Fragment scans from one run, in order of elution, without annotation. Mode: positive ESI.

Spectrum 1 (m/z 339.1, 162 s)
339.1 (24)
337.3 (6)
337.1 (100)
335.7 (22)
331.2 (19)
322.3 (15)
314.2 (18)
295.1 (14)
282.0 (21)
276.1 (12)
268.3 (26)
248.9 (22)
225.9 (19)
223.1 (20)
217.8 (15)
196.8 (21)
190.5 (14)
131.0 (21)

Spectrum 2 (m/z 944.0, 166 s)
944.2 (9)
944.0 (100)
943.7 (21)
941.7 (11)
934.9 (13)
928.0 (13)
923.0 (16)
907.2 (10)
760.7 (10)
756.1 (10)
628.3 (26)
570.1 (15)
558.0 (19)
504.2 (17)
408.9 (18)
363.9 (26)
337.1 (16)
289.1 (23)
246.9 (8)
132.1 (18)
93.7 (17)
77.2 (11)

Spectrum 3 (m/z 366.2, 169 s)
366.1 (100)
358.8 (11)
358.7 (36)
350.2 (16)
349.2 (37)
329.2 (51)
329.2 (44)
311.2 (26)
309.4 (42)
277.0 (49)
268.3 (35)
257.1 (65)
251.9 (47)
251.1 (48)
143.5 (44)
134.5 (64)
103.2 (25)

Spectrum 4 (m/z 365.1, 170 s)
365.3 (17)
365.1 (100)
363.3 (19)
353.3 (22)
343.9 (27)
323.2 (18)
319.3 (21)
314.9 (19)
309.5 (24)
308.3 (19)
306.9 (23)
305.2 (19)
291.4 (27)
283.1 (19)
279.5 (21)
277.4 (28)
263.0 (18)
250.1 (22)
243.1 (18)
225.1 (21)
223.1 (21)
179.2 (19)

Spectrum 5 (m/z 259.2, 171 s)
259.2 (14)
259.2 (13)
259.1 (20)
258.9 (15)
257.3 (12)
242.2 (15)
242.0 (14)
232.8 (15)
226.4 (19)
210.1 (14)
204.9 (17)
157.1 (22)
156.1 (100)
153.5 (14)
151.0 (16)
138.2 (12)
135.1 (15)
130.3 (18)
123.1 (14)
117.1 (22)
105.0 (14)
99.1 (18)

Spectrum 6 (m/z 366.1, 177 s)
366.2 (31)
366.1 (100)
365.8 (10)
359.3 (40)
334.6 (35)
301.2 (36)
145.4 (19)
94.3 (22)

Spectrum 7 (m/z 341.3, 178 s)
341.3 (100)
339.3 (28)
339.1 (33)
323.2 (37)
321.2 (31)
299.9 (30)
298.4 (19)
284.3 (34)
226.9 (37)
207.7 (38)
105.0 (44)

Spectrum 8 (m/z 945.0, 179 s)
945.0 (57)
920.2 (53)
886.0 (64)
839.8 (60)
831.7 (60)
686.1 (23)
645.2 (60)
574.3 (100)
542.9 (51)
465.2 (91)
349.2 (83)
340.1 (13)
269.0 (74)
177.8 (66)

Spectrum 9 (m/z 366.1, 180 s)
366.1 (86)
364.3 (40)
363.3 (61)
361.1 (69)
345.0 (29)
342.2 (48)
334.9 (76)
321.1 (66)
303.0 (74)
277.2 (100)
270.5 (69)
259.9 (84)
254.8 (81)
238.5 (32)
229.2 (29)
217.9 (53)
211.1 (56)
173.1 (18)
151.0 (66)
134.5 (45)

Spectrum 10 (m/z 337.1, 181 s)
337.2 (11)
337.2 (18)
337.1 (100)
331.2 (10)
297.1 (14)
293.2 (17)
279.9 (11)
277.2 (13)
275.0 (17)
273.9 (16)
272.9 (21)
267.1 (17)
263.0 (21)
259.1 (16)
255.1 (9)
218.9 (14)
217.1 (18)
181.7 (18)
177.2 (12)
124.0 (16)
123.3 (11)
121.9 (14)

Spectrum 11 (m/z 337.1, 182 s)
337.2 (9)
337.2 (9)
337.1 (100)
333.6 (3)
307.0 (8)
293.5 (3)
293.2 (6)
280.0 (12)
279.1 (7)
279.1 (7)
246.4 (9)
243.0 (7)
199.1 (2)
198.9 (10)
185.1 (8)
183.5 (7)
157.6 (7)
150.9 (11)
141.0 (11)
128.1 (12)
113.0 (12)

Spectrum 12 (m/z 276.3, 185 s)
258.2 (30)
253.0 (20)
237.9 (46)
236.0 (70)
225.3 (41)
223.0 (64)
207.1 (62)
194.0 (68)
183.1 (32)
170.1 (75)
161.0 (100)
146.0 (57)
122.4 (61)

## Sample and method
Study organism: Homo sapiens
MS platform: maXis
Preparation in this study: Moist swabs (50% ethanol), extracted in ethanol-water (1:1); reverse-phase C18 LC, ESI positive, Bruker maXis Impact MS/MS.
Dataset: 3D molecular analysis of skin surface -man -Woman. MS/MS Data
